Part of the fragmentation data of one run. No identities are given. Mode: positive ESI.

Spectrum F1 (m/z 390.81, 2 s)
148.86:100 278.62:97 166.69:41 260.43:23 166.05:6 259.66:6 112.16:3 277.60:3

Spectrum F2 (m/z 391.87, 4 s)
278.63:100 148.87:78 260.36:61 166.68:30 112.60:8 259.16:6 149.95:4 111.86:2 277.53:2

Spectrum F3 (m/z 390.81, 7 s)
148.87:100 278.63:79 166.64:46 260.35:25

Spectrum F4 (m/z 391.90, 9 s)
278.62:100 148.89:67 260.44:42 166.65:29 259.66:9 112.47:6 258.89:3 279.73:2

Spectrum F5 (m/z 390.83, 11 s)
148.86:100 278.69:83 166.69:45 260.44:20 259.83:8 165.94:7 112.54:5 278.00:5

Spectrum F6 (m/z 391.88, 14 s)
278.63:100 148.86:67 260.37:50 166.63:26 259.51:5 149.79:4 112.74:4 258.55:3 111.94:2

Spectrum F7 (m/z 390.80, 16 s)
148.87:100 278.62:72 166.65:46 260.45:21 112.46:3

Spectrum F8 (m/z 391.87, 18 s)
278.64:100 148.88:93 260.46:51 166.66:47 259.70:13 112.59:10 258.93:3 261.59:2 150.01:2

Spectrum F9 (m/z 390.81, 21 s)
148.89:100 278.70:74 166.68:50 260.40:21 112.56:5 278.00:5 258.92:3 259.73:2

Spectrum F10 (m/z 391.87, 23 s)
278.62:100 148.87:82 260.57:34 259.95:30 166.62:28 112.62:6 279.64:4 258.77:3 277.61:2

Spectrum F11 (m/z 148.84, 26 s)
148.81:100 120.67:4 104.76:3 130.80:2 131.74:2 102.63:1 147.09:1

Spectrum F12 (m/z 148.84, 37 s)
148.87:100 129.52:3 106.70:3 147.03:2 92.45:1 120.58:1 102.78:1 130.52:1 56.41:1

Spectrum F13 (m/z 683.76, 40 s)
428.75:100 358.46:26 354.62:14 268.99:5 340.83:3 294.66:3 683.93:2

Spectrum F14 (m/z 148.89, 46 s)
148.86:100 104.90:5 121.87:3 120.91:2 129.02:2 106.98:2 86.66:1 130.50:1 100.29:1 116.88:1

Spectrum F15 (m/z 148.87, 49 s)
148.82:100 120.90:3 130.74:2 116.51:2 115.74:1 92.63:1 121.85:1

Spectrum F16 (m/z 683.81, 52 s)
428.69:100 358.39:35 354.79:15 357.44:4 324.86:3 340.62:3 342.61:2

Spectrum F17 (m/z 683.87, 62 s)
428.74:100 358.54:18 354.79:12 444.70:7 683.52:5 357.01:3 340.76:2 284.81:2

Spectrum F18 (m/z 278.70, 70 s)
204.43:100 278.99:51 148.76:48 260.62:22 166.46:17 203.64:13 221.21:10 140.55:8 250.80:7 222.51:7 249.84:7 182.31:5 248.71:4 165.63:4

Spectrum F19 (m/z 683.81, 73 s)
428.80:100 358.32:27 354.79:18 683.90:6 424.45:5 294.49:3 340.55:3

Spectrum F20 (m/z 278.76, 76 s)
204.68:100 278.95:75 259.64:46 166.59:41 260.89:36 148.67:31 156.91:25 204.01:23 245.97:13 219.11:9 125.70:9 176.73:7 210.39:5 232.73:5

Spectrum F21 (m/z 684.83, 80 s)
428.73:100 429.78:35 354.79:19 358.46:12 359.43:5 355.80:4 445.35:3 684.76:2 444.43:2 284.44:2

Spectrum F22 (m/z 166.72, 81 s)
166.84:100 148.78:95 149.75:14 137.80:10 138.70:7 104.66:7 92.55:6 110.69:2 106.61:2 133.05:2

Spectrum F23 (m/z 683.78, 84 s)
428.74:100 358.27:28 354.78:28 372.07:13 444.23:5 324.91:4 266.59:4 294.48:3 224.82:3 298.57:3

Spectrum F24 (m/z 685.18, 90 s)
429.74:100 428.74:100 359.32:27 358.47:24 355.78:15 354.79:14 284.53:4 447.29:3 357.86:3 445.75:3 285.40:3 298.48:3 563.82:2 371.45:2

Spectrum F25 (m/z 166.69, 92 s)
166.76:100 148.76:81 138.80:21 104.77:18 137.80:10 149.61:9 147.92:8 120.70:7 106.48:5 122.69:5 124.87:4 94.71:3

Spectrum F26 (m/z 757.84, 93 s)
298.40:100 428.80:57 502.77:53 358.38:27 280.86:15 266.60:13 414.77:9 757.59:6 282.44:4 502.17:4 354.70:3 371.00:3 264.75:2 312.56:2

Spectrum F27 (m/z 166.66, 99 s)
166.86:100 148.79:52 148.14:10 122.67:7 83.58:5 149.64:5 138.89:5 104.79:3 67.94:3 123.86:3 106.79:2 112.83:2 120.74:2

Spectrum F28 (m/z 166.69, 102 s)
166.85:100 148.81:58 138.75:8 106.53:6 122.83:6 96.79:4 104.64:4 147.86:4 149.98:3 137.84:3 120.88:3 119.91:2 68.86:2

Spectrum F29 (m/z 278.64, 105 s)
204.57:100 203.93:93 148.70:63 166.60:53 260.89:31 160.24:30 149.35:27 242.56:15 110.71:12 263.31:12 200.72:11 249.74:10 245.75:10 165.25:9

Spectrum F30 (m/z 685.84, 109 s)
429.77:100 430.78:59 428.81:56 358.40:26 359.55:18 360.45:14 355.77:9 356.67:7 284.51:6 444.54:5 354.79:4 372.02:4 370.67:4 445.65:3

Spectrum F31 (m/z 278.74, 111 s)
204.52:100 148.84:69 166.49:64 260.63:45 203.77:19 261.24:11 278.61:11 140.72:9 242.88:8 179.48:7 221.57:6 149.75:5 176.70:5 250.66:5

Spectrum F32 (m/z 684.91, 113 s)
428.75:100 429.74:45 358.45:31 359.49:13 354.78:8 684.84:7 355.85:5 267.87:3 444.71:3 650.85:3 342.09:3 284.53:3 488.70:3 238.53:3

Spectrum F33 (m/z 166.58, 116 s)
166.85:100 148.81:67 104.67:19 138.75:10 124.71:8 137.85:6 149.74:5 130.73:4 83.76:4 111.80:3 119.20:2 108.43:1

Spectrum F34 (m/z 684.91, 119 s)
428.76:100 429.76:51 358.47:19 359.49:15 354.78:11 684.84:8 355.99:5 666.52:4 444.58:3 342.79:3 371.85:3 447.34:3 357.68:2

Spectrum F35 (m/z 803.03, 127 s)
803.13:100 569.67:30 493.09:29 562.96:29 536.06:28 357.77:18 375.69:16 255.69:14 690.95:14 257.89:11 770.50:8 786.96:7 560.10:5 543.29:5

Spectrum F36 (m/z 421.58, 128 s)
403.92:100 317.56:44 388.12:20 308.88:18 331.92:17 393.66:15 409.28:14 363.07:4

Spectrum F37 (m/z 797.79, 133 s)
798.04:100 533.92:67 531.00:53 677.83:42 539.82:36 707.62:35 753.96:31 779.93:30 375.81:24 733.87:22 659.39:20 399.62:20 517.40:20 706.08:15

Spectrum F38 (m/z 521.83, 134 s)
409.58:100 390.64:78 522.09:44 260.59:21 404.71:20 428.97:18 287.88:17 505.46:16 298.86:14 504.15:13 503.22:11 300.26:11 388.80:11 456.56:10

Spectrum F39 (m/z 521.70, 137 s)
409.85:100 504.06:80 404.80:68 395.59:55 409.22:43 463.33:37 281.81:32 349.77:30 484.67:29 504.86:28 470.70:25 298.21:25 505.68:24 476.15:23

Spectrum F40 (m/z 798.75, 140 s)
379.90:100 568.89:78 569.57:75 224.63:59 665.49:40 408.23:18 487.04:13 610.88:9 259.96:7

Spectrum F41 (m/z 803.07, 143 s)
803.08:100 783.92:51 753.05:40 784.89:34 360.54:32 715.04:28 412.65:22 598.76:21 653.32:19 278.30:15 615.08:12 513.98:10 575.79:10 460.25:9

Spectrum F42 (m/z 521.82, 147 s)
390.86:100 409.65:64 404.83:53 397.63:40 298.35:39 395.77:30 503.00:27 278.78:22 296.21:20 348.63:20 471.92:18 372.12:16 492.11:14 505.64:13

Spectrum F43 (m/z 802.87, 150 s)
764.13:100 783.93:97 389.19:76 603.55:74 756.33:59 767.43:43 411.97:42 687.16:40 478.13:40 299.71:20 568.89:20 672.00:19 384.04:15 785.28:12

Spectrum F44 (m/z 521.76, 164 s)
409.69:100 315.42:18 394.95:17 490.07:14 298.47:14 314.71:10 222.70:10 278.83:7 314.02:7 300.37:7 475.95:5

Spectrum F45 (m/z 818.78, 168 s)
818.93:100 634.80:59 551.31:59 487.46:56 426.29:55 692.24:53 809.24:36 786.89:31 705.80:26 721.14:26 782.71:22 774.66:17 561.83:10

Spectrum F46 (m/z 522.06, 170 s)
409.64:100 390.65:46 395.37:15 365.67:12 492.16:9 521.96:9 404.62:8 436.20:8 348.07:7 333.77:6 503.70:5 297.26:4 351.29:4 508.38:4

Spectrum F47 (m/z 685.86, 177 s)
429.77:100 428.79:67 430.74:40 360.48:14 358.37:14 359.50:13 444.67:10 354.81:9 685.79:7 355.76:6 342.14:6 461.72:5 372.81:5 386.21:5

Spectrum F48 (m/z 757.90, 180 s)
298.50:100 502.71:63 428.78:30 358.36:22 312.63:20 280.89:17 757.51:11 534.43:10 414.88:9 266.84:8 284.67:7 296.74:7 268.88:6 372.15:5

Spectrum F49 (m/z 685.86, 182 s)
429.76:100 428.84:66 430.77:48 360.46:11 359.65:10 355.87:7 356.64:7 358.55:7 428.21:7 685.75:6 354.76:6 461.52:6 667.62:5 462.55:5

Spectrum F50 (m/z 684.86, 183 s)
428.79:100 429.77:37 358.46:15 354.60:8 359.28:6 444.78:6 460.22:5 461.66:5 428.16:4 666.52:4 299.59:4 650.60:3 298.48:3 370.39:2

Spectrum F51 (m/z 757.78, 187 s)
298.42:100 502.76:53 428.74:32 358.32:25 312.38:12 280.91:11 354.59:10 372.39:6 282.49:5 266.92:4 658.98:4 414.61:4 446.32:4 404.32:3

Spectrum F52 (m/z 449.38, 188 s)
411.30:100 269.96:63 363.42:61 320.02:51 241.61:44 333.69:38 358.19:38 317.84:32 405.46:24 419.65:21 401.46:11

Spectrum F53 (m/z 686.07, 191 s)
430.77:100 428.82:77 429.82:74 685.82:40 360.39:16 359.52:15 358.48:14 460.63:12 355.90:10 354.79:9 356.85:9 462.45:7 461.47:5 445.83:5

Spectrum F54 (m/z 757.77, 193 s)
298.50:100 502.63:69 428.78:59 312.40:29 358.49:25 296.73:21 297.86:16 282.32:15 386.25:14 268.71:9 266.66:9 414.65:8 357.52:8 372.51:7

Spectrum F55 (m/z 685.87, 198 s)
429.79:100 428.82:65 430.83:64 358.37:17 354.82:12 355.70:12 359.37:11 360.40:9 667.48:8 356.74:8 461.69:6 268.89:5 284.57:4 342.65:4

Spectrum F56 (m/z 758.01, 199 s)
298.42:100 502.72:79 428.68:43 358.49:22 280.86:15 312.39:15 266.69:11 354.56:10 357.57:6 414.75:6 297.53:5 502.00:5 282.46:4 757.97:3

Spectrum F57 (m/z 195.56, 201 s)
195.78:100 163.61:65 176.71:58 162.58:24 181.30:19 180.06:16 164.33:12 134.63:10 88.43:10 118.69:7 177.80:6 57.67:6 125.69:5 93.69:4

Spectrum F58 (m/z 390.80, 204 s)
148.86:100 278.63:77 166.64:62 260.34:22 112.47:6 180.68:5 165.92:4 162.82:3 259.46:2

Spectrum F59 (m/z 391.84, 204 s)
278.62:100 148.86:87 260.32:67 166.62:37 112.52:6 277.70:6 258.83:4 180.58:4 162.89:3 358.40:3 279.59:3

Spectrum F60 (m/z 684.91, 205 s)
428.79:100 429.79:50 358.44:16 354.90:13 359.41:10 355.80:8 372.39:6 444.75:4 460.32:4 683.11:2 386.50:2 684.85:2

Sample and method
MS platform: LCQ Advantage
Study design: Pseudomonas aeruginosa PA14 was grown with or without the bile acid taurolithocholic acid (TLCA) to see how it alters specialized metabolism. Extracts were separated into fractions A-G and analysed by tandem MS, with media-only and media plus TLCA controls.
Treatment: taurolithocholic acid (TLCA)
Run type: medium control
Data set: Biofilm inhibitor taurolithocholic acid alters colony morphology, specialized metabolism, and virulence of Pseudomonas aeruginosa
